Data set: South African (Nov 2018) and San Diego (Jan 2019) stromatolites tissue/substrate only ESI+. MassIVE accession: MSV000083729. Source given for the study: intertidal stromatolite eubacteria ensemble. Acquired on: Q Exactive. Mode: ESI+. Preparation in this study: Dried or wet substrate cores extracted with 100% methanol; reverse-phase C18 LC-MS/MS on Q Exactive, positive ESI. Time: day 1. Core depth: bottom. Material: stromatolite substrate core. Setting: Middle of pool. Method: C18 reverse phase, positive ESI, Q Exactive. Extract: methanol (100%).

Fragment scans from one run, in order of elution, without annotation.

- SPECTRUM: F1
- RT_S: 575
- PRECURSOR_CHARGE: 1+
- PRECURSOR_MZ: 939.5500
#m/z;Abund
556.1959;100
629.2250;77
497.1813;12
569.2040;6
524.1697;2
661.2583;2
597.2084;2
574.2056;2
496.1708;2
585.2537;2
907.5339;1
338.3882;1

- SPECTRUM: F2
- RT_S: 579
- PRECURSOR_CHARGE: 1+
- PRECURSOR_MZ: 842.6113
#m/z;Abund
755.5447;100
347.2189;32
842.6046;21
184.0737;12
601.4449;9
160.0585;6
489.6633;6
155.0417;5
110.8684;5
193.2190;5

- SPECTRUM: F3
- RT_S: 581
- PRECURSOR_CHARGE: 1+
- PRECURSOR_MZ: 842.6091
#m/z;Abund
755.5436;100
347.2191;27
842.6110;13
289.2153;9
184.0737;8
693.5922;6
113.0596;6
601.4420;6
342.3097;6
341.3057;6
574.6342;6
648.5275;5
351.0618;5
572.1812;5
290.2196;5
344.4100;4
230.2321;4
120.9226;4
602.7694;4

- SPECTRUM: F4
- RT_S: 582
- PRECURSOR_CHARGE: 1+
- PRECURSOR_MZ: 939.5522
#m/z;Abund
556.1966;100
629.2271;91
497.1833;18
661.2544;12
569.2040;7
585.2467;5
775.5826;4
197.0008;3

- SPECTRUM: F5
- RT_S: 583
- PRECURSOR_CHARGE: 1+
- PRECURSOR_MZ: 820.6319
#m/z;Abund
802.6201;100
236.1496;80
524.3583;32
820.6291;22
514.4105;17
506.3498;10
496.4008;8
144.1019;8
648.2604;6
302.3727;5
331.3096;5

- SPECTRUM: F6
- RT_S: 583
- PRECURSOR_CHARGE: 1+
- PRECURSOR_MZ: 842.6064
#m/z;Abund
755.5438;100
347.2195;29
289.2166;18
184.0729;11
342.3082;9
290.2201;9
842.6181;9
341.3064;8
538.0553;7
86.0962;6
449.4310;6
437.7445;5
443.9570;5

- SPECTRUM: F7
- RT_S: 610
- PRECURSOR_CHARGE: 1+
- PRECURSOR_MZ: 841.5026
#m/z;Abund
773.5168;100
493.2784;21
521.3103;9
773.3870;9
808.6403;6
592.4717;5
330.0756;5
320.9821;5
527.9280;4
743.0527;4
121.9396;4
113.0764;4
100.9761;4
85.0298;4

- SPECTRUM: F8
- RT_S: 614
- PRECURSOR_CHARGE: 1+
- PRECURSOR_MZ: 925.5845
#m/z;Abund
925.5851;100
657.3444;31
495.2942;13
671.3667;11
847.6979;7
882.2745;7
311.7849;7
120.9803;6
308.7970;6
158.0565;5

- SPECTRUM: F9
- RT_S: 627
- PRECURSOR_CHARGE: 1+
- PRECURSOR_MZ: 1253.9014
#m/z;Abund
723.5009;100
469.2769;21
495.2925;10
553.3870;6
313.1812;6
285.2420;3
97.0285;2
85.0286;2
91.0390;2
211.2051;2
243.0849;1
81.0335;1
95.0858;1

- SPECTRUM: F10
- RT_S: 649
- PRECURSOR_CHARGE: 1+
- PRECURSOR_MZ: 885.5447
#m/z;Abund
547.2345;100
607.2549;68
579.2601;12
606.2463;12
519.2414;6
475.2144;5
357.6632;4
611.8568;4
537.2571;4
658.3794;4
616.5192;4
99.1348;3
95.0350;3
647.9114;3
102.8822;3
165.0404;3
221.8591;3
191.1145;3

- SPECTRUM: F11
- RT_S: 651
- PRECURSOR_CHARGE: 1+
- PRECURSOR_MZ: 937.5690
#m/z;Abund
617.2603;100
529.2464;22
557.2402;15
895.5535;13
585.2330;11
297.1589;7
519.0435;4
801.5471;4
223.2078;4
544.2288;4
580.5001;4
499.5933;4
227.8971;4
187.8097;4
316.1197;4
142.9396;3
118.0637;3

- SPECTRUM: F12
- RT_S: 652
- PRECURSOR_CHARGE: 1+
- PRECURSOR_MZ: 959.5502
#m/z;Abund
545.2148;100
649.2268;60
959.5442;42
681.2529;27
605.2371;24
599.2498;16
563.2231;15
567.2242;12
502.2003;8
765.0183;7
577.2427;7
597.4507;7
644.1928;7
340.0375;6
527.2025;6
197.9010;6

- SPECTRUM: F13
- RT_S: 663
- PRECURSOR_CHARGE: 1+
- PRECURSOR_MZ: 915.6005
#m/z;Abund
915.6007;100
659.3633;29
497.3057;17
405.1395;10
91.8702;9
282.9699;8
166.1713;7
134.9223;7
95.0861;6
303.8437;6
153.0410;6
77.0483;6

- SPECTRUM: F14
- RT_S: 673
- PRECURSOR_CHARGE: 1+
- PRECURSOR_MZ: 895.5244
#m/z;Abund
541.2202;100
557.2026;86
617.2208;50
616.2155;20
529.2084;9
585.1928;8
483.1665;7
775.6656;6
484.1678;6
448.2959;6
584.1901;5
497.6026;5
164.9013;5

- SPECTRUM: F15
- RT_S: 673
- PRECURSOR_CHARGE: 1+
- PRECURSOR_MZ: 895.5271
#m/z;Abund
541.2210;100
557.2030;62
617.2246;36
616.2161;19
483.1688;8
585.1987;5
529.2101;4
484.1718;4
895.5300;4
503.5937;3
312.9506;3
256.1499;3

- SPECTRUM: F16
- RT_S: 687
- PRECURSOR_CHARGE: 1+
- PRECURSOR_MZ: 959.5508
#m/z;Abund
621.2312;100
545.2198;36
649.2314;29
577.2448;23
927.5225;21
527.2070;10
866.2811;8
595.8959;6
107.8579;6
461.4203;6
453.3046;6
247.0632;6

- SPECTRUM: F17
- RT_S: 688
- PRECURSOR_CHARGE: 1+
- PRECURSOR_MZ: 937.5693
#m/z;Abund
492.2113;100
404.1962;94
627.2464;93
659.2676;57
523.2328;33
253.1319;31
599.2509;26
400.1649;23
432.1935;20
460.1880;15
283.1076;9
525.2158;9
538.3930;8
91.8645;7
170.1706;6

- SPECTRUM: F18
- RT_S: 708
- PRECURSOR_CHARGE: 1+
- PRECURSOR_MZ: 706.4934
#m/z;Abund
495.2658;100
607.3907;62
551.3288;55
439.2037;54
663.4538;39
383.1404;28
327.0775;14
130.1192;3

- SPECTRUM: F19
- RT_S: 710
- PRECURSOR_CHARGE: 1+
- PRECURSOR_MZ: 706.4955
#m/z;Abund
495.2657;100
607.3910;57
551.3281;54
439.2031;47
663.4536;37
383.1407;24
327.0786;10
91.8707;1
251.0459;1
318.0504;1

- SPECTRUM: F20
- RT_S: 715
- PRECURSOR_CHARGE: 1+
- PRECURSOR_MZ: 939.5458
#m/z;Abund
574.2426;100
469.1854;18
661.2489;16
542.2123;15
573.2339;14
501.2130;13
601.2347;13
524.1993;12
541.2072;11
660.2429;10
523.1972;9
852.5412;7
629.2268;7
525.2037;4
633.2537;4
572.2267;4
858.7428;3
304.7182;3
176.7870;3
155.0006;2

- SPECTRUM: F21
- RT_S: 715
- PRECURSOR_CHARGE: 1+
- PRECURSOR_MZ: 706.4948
#m/z;Abund
495.2663;100
607.3913;59
551.3287;51
439.2035;37
663.4582;34
383.1408;24
327.0775;8
348.3584;7
268.0824;6
283.7870;6
172.9797;5
204.2308;5

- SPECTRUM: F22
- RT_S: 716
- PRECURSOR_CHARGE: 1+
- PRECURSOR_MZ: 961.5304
#m/z;Abund
595.2166;100
682.2239;76
579.2218;52
547.1983;12
414.0612;7
632.8661;6
525.2088;6
464.3864;6
194.0694;6
161.0809;5

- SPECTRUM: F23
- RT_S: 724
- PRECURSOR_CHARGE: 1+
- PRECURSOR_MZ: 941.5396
#m/z;Abund
527.2048;100
581.2379;32
559.2328;22
881.5161;11
631.2194;10
941.5358;10
859.5303;6
663.2489;5
509.1959;5
576.2458;5
499.2049;4
335.9473;4
575.2380;4
383.8356;4
549.2139;3
291.8245;3
273.9722;3
320.6737;3

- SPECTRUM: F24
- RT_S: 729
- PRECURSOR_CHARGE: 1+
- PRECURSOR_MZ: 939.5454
#m/z;Abund
602.2319;100
601.2281;57
629.2264;35
526.2170;29
574.2372;29
556.1889;21
525.2120;19
514.1778;12
555.1862;12
661.2483;11
513.1756;10
573.2347;10
880.5320;8
543.2242;7
469.1869;6
587.2178;6
660.2443;6
939.5579;5
442.1928;4
528.1923;4
329.1184;4
470.1954;4
434.4771;4
222.9724;3

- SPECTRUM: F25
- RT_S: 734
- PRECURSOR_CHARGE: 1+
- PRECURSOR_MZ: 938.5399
#m/z;Abund
601.2294;100
525.2133;27
555.1872;19
513.1768;13
628.2164;5
469.1873;5
660.2446;5
879.5286;4
527.1910;4
586.2056;4
523.1990;1
568.1927;1
541.2073;1

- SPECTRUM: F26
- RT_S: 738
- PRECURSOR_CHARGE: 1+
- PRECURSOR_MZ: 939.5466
#m/z;Abund
602.2321;100
601.2296;59
629.2292;33
526.2145;31
525.2123;19
556.1888;18
555.1899;11
514.1789;10
574.2430;9
513.1747;8
661.2521;8
543.2245;7
470.1899;6
939.5479;5
602.3298;5
570.2240;5
628.2148;5
660.2407;5
880.5309;5
528.1971;4
587.2125;3
585.2418;3
320.2001;2
122.0901;2
240.8683;2
299.9522;2

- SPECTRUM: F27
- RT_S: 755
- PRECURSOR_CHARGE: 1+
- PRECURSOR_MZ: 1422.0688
#m/z;Abund
537.2263;100
909.5524;75
631.2532;51
555.2319;22
581.2187;20
511.2468;12
587.2623;12
613.2458;9
1248.1564;7
1127.5607;6
730.0610;6
340.4118;6
732.7618;5

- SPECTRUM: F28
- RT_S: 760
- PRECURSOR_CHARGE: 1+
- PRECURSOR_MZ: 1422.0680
#m/z;Abund
537.2265;100
910.5545;88
538.2286;79
631.2542;57
909.5482;42
581.2133;32
632.2617;31
555.2367;27
556.2377;21
587.2672;19
582.2200;15
613.2473;13
511.2491;13
588.2639;8
614.2439;7
1075.7273;7
1136.3746;7
750.3129;6
639.5333;6
370.4076;6
255.3088;5
76.9070;5

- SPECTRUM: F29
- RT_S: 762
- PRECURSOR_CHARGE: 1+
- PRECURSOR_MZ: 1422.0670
#m/z;Abund
537.2263;100
909.5499;66
631.2530;40
581.2164;28
555.2371;21
587.2625;14
511.2469;11
613.2411;10
569.2498;5
262.8956;3
1018.5400;3
199.8907;3
117.9239;3
84.0106;2

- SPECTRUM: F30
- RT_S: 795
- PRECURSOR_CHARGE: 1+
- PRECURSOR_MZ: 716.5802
#m/z;Abund
629.5119;100
642.5430;53
716.5786;40
629.4077;6
369.0816;4
341.7682;4
557.2688;4
680.2812;4
337.3637;3
197.8246;3
355.9740;3

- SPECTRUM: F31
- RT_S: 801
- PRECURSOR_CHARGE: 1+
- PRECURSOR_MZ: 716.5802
#m/z;Abund
629.5115;100
642.5419;46
716.5814;41
91.8701;5
409.4104;4
580.8030;4
200.1670;3

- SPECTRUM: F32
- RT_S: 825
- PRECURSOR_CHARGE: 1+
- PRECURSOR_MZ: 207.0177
#m/z;Abund
115.9641;100
133.9746;23
184.0015;12
165.9909;9
116.9719;6
156.9906;5
165.1135;4
148.0870;3
190.0973;2
138.9800;2
142.9750;2
84.9458;1
149.0711;1
166.0973;1
124.0870;1
102.9561;1
207.0181;1
